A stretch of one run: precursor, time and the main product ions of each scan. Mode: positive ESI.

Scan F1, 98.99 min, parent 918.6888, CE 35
m/z | relative abundance
576.589 | 12
578.649 | 100
596.316 | 16
803.643 | 15
861.790 | 41
900.778 | 25
901.425 | 47
902.198 | 33
902.963 | 94

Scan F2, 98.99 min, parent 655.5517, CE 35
m/z | relative abundance
332.369 | 13
355.330 | 34
376.261 | 10
378.358 | 8
379.226 | 9
387.214 | 12
408.500 | 9
419.772 | 19
425.331 | 16
426.691 | 22
464.453 | 15
486.529 | 9
497.266 | 12
498.572 | 9
510.328 | 11
522.162 | 33
523.117 | 16
525.131 | 28
555.583 | 13
557.436 | 9
567.117 | 18
585.240 | 10
588.097 | 16
593.647 | 9
606.373 | 15
609.622 | 17
636.294 | 57
637.406 | 100

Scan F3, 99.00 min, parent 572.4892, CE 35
m/z | relative abundance
299.244 | 35
300.227 | 4
327.230 | 54
328.268 | 15
355.316 | 12
383.315 | 22
384.381 | 11
411.386 | 16
412.354 | 7
423.341 | 2
439.410 | 100
440.501 | 41
467.513 | 5
468.459 | 4

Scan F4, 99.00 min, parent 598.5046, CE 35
m/z | relative abundance
299.201 | 82
327.302 | 34
352.365 | 3
353.316 | 11
355.277 | 13
381.470 | 12
383.277 | 8
409.448 | 23
411.465 | 10
437.396 | 56
465.520 | 100
549.076 | 2
563.475 | 4
581.352 | 30

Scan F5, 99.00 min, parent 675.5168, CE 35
m/z | relative abundance
293.351 | 15
321.264 | 28
419.357 | 18
447.482 | 22
559.596 | 17
573.445 | 2
587.651 | 100
657.590 | 5
658.394 | 2

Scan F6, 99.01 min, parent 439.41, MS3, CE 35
m/z | relative abundance
127.014 | 12
137.182 | 20
151.361 | 4
154.988 | 53
165.075 | 6
183.218 | 13
211.156 | 100
221.118 | 14
229.296 | 17
238.085 | 5
238.946 | 24
297.419 | 3
313.312 | 4

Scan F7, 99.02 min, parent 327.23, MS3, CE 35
m/z | relative abundance
94.871 | 8
98.829 | 20
109.299 | 5
137.050 | 5
154.886 | 100
172.877 | 3
183.090 | 10

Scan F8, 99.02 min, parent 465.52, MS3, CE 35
m/z | relative abundance
134.990 | 12
151.185 | 12
153.084 | 10
154.949 | 34
185.271 | 29
199.157 | 14
201.430 | 14
247.399 | 38
257.526 | 27
265.198 | 100
278.386 | 57
321.215 | 75
391.641 | 23

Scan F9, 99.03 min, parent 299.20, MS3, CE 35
m/z | relative abundance
98.934 | 54
127.042 | 100

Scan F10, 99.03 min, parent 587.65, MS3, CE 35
m/z | relative abundance
279.437 | 26
293.197 | 47
321.212 | 67
361.433 | 88
369.545 | 77
377.366 | 34
531.551 | 100

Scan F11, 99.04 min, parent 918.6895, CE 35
m/z | relative abundance
267.069 | 13
406.278 | 11
527.412 | 27
547.195 | 7
553.368 | 16
577.840 | 44
578.683 | 6
639.379 | 29
640.767 | 5
696.140 | 8
791.931 | 19
799.756 | 14
836.709 | 17
872.434 | 14
888.606 | 5
902.491 | 100
903.230 | 3

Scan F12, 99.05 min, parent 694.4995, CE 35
m/z | relative abundance
607.470 | 7
663.380 | 100

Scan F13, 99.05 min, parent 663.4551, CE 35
m/z | relative abundance
495.349 | 5
551.329 | 52
607.371 | 100

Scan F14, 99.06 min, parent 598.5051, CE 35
m/z | relative abundance
299.298 | 67
327.376 | 26
353.270 | 7
355.298 | 12
381.373 | 26
383.435 | 5
409.448 | 25
411.447 | 7
437.400 | 55
465.426 | 100
579.552 | 3
580.666 | 3
581.555 | 35

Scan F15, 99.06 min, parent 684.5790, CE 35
m/z | relative abundance
355.285 | 18
383.452 | 19
397.402 | 33
407.781 | 2
425.414 | 22
537.422 | 11
543.405 | 4
565.595 | 100
567.546 | 2
578.659 | 3
665.531 | 3
666.231 | 3

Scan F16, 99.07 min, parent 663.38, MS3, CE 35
m/z | relative abundance
495.378 | 6
551.397 | 56
607.336 | 100

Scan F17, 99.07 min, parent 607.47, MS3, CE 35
m/z | relative abundance
495.244 | 27
551.390 | 100

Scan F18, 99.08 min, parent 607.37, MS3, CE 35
m/z | relative abundance
495.328 | 35
551.430 | 100

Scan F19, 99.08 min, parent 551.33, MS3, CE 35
m/z | relative abundance
439.236 | 3
495.314 | 100

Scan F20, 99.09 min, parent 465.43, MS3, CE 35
m/z | relative abundance
144.996 | 7
149.107 | 10
151.272 | 6
155.032 | 9
176.859 | 18
183.166 | 29
187.102 | 14
191.439 | 12
198.853 | 5
201.319 | 10
209.039 | 19
219.102 | 11
237.260 | 12
239.313 | 6
247.354 | 18
257.397 | 9
265.171 | 100
267.417 | 11
287.512 | 8
293.583 | 6
303.416 | 4
309.172 | 4
321.335 | 26
383.416 | 6

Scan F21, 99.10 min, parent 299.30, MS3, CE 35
m/z | relative abundance
98.955 | 58
109.267 | 15
126.935 | 100

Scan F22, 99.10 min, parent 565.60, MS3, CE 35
m/z | relative abundance
163.184 | 36
165.012 | 15
179.250 | 12
189.116 | 15
211.044 | 19
217.424 | 21
221.053 | 40
235.132 | 7
245.526 | 17
253.113 | 41
263.226 | 100
269.516 | 13
270.992 | 13
281.220 | 35
286.144 | 13
431.148 | 64

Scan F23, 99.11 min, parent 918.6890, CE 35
m/z | relative abundance
259.888 | 13
310.877 | 5
327.357 | 7
358.298 | 25
514.401 | 4
567.304 | 18
588.186 | 21
604.556 | 8
632.544 | 5
639.742 | 9
663.770 | 16
664.558 | 10
673.523 | 20
693.866 | 10
716.331 | 9
734.333 | 14
778.522 | 10
784.801 | 10
821.661 | 14
832.951 | 14
853.783 | 18
877.695 | 19
901.905 | 16
902.587 | 100
904.027 | 10

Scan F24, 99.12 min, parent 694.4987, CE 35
m/z | relative abundance
607.412 | 6
663.442 | 100

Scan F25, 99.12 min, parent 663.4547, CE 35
m/z | relative abundance
495.390 | 5
551.305 | 54
607.338 | 100

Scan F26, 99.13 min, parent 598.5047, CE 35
m/z | relative abundance
299.285 | 69
327.271 | 27
353.359 | 8
355.332 | 13
381.353 | 19
383.374 | 5
409.351 | 25
411.417 | 14
437.447 | 51
465.383 | 100
581.490 | 26

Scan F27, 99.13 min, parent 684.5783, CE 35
m/z | relative abundance
383.322 | 13
397.317 | 32
411.396 | 4
425.432 | 27
457.518 | 4
537.565 | 19
565.560 | 100
648.598 | 2
666.313 | 4
667.460 | 3

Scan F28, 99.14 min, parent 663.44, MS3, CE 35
m/z | relative abundance
495.380 | 6
551.393 | 51
607.339 | 100

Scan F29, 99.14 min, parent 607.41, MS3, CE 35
m/z | relative abundance
332.447 | 3
495.267 | 30
551.389 | 100

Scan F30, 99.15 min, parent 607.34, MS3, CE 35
m/z | relative abundance
495.318 | 34
551.392 | 100

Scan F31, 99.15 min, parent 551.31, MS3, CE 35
m/z | relative abundance
495.364 | 100

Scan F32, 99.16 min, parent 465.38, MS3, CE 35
m/z | relative abundance
155.056 | 33
180.998 | 16
190.914 | 43
195.072 | 18
211.053 | 66
219.508 | 20
237.175 | 30
247.453 | 52
257.587 | 31
265.340 | 100
353.414 | 14
447.175 | 50

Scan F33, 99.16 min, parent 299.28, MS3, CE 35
m/z | relative abundance
98.975 | 63
108.928 | 10
126.925 | 100

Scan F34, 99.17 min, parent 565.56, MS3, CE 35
m/z | relative abundance
164.927 | 11
189.111 | 23
199.232 | 5
211.108 | 6
217.123 | 17
245.070 | 21
253.150 | 69
263.277 | 71
281.215 | 100
299.466 | 32
314.190 | 8
344.670 | 2

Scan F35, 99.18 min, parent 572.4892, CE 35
m/z | relative abundance
299.327 | 27
327.331 | 52
355.366 | 9
383.330 | 32
411.451 | 21
423.365 | 4
439.482 | 100
467.469 | 6

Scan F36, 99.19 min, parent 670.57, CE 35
m/z | relative abundance
355.414 | 22
383.441 | 17
397.384 | 45
411.403 | 4
425.350 | 30
465.551 | 2
537.638 | 13
539.403 | 3
565.627 | 100
652.577 | 16
653.183 | 45

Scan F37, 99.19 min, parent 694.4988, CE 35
m/z | relative abundance
607.415 | 7
663.391 | 100

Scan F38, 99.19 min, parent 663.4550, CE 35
m/z | relative abundance
495.385 | 6
551.421 | 50
607.353 | 100

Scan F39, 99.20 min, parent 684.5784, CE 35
m/z | relative abundance
355.285 | 20
383.332 | 21
397.364 | 23
411.389 | 8
425.348 | 23
537.591 | 20
565.522 | 100
576.519 | 2
577.433 | 3
599.254 | 2
649.556 | 5
666.189 | 4
667.154 | 3

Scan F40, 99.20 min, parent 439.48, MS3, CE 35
m/z | relative abundance
126.851 | 5
137.026 | 17
143.031 | 4
151.212 | 6
155.090 | 50
165.189 | 19
183.141 | 10
211.059 | 100
239.149 | 31

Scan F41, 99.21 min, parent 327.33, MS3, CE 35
m/z | relative abundance
95.140 | 8
98.529 | 8
99.168 | 18
137.552 | 6
154.914 | 100
183.070 | 11

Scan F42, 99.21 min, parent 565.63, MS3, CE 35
m/z | relative abundance
185.187 | 52
217.428 | 100
235.272 | 20
245.281 | 52
253.260 | 70
263.866 | 73
266.182 | 62
281.240 | 41
285.351 | 67
316.377 | 18

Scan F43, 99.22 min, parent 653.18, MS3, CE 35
m/z | relative abundance
330.764 | 100
335.758 | 51
375.655 | 61
411.322 | 82

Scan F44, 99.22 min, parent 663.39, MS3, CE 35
m/z | relative abundance
495.271 | 7
551.337 | 40
607.309 | 100

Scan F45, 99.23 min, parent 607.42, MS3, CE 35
m/z | relative abundance
188.462 | 7
332.306 | 9
495.237 | 37
551.284 | 100
588.808 | 2

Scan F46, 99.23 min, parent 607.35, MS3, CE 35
m/z | relative abundance
495.305 | 35
551.402 | 100

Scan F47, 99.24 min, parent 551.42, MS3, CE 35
m/z | relative abundance
439.402 | 2
495.327 | 100

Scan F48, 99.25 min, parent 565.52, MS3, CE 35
m/z | relative abundance
167.286 | 8
175.261 | 14
179.234 | 18
212.622 | 9
217.055 | 64
235.174 | 15
245.219 | 47
253.062 | 100
263.335 | 91
267.361 | 8
271.293 | 38
281.518 | 33
298.672 | 33
309.046 | 15
537.885 | 6

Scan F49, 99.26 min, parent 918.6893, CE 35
m/z | relative abundance
558.356 | 3
576.586 | 51
594.289 | 6
738.543 | 3
882.242 | 3
900.589 | 100

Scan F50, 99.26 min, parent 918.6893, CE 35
m/z | relative abundance
576.552 | 87
577.659 | 11
580.844 | 2
594.239 | 18
625.345 | 2
775.705 | 2
778.852 | 8
816.953 | 2
820.787 | 3
871.039 | 3
899.947 | 3
900.619 | 100
901.474 | 28

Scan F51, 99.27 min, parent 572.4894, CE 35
m/z | relative abundance
299.314 | 27
327.326 | 53
355.382 | 7
383.416 | 27
411.453 | 24
423.422 | 4
439.375 | 100
467.549 | 8

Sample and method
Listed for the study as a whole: food metagenome, blank sample
Mass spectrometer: LTQ-FT (Thermo Fisher Scientific)
This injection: organism: food metagenome; food: Cheese (Parmesan)
Title: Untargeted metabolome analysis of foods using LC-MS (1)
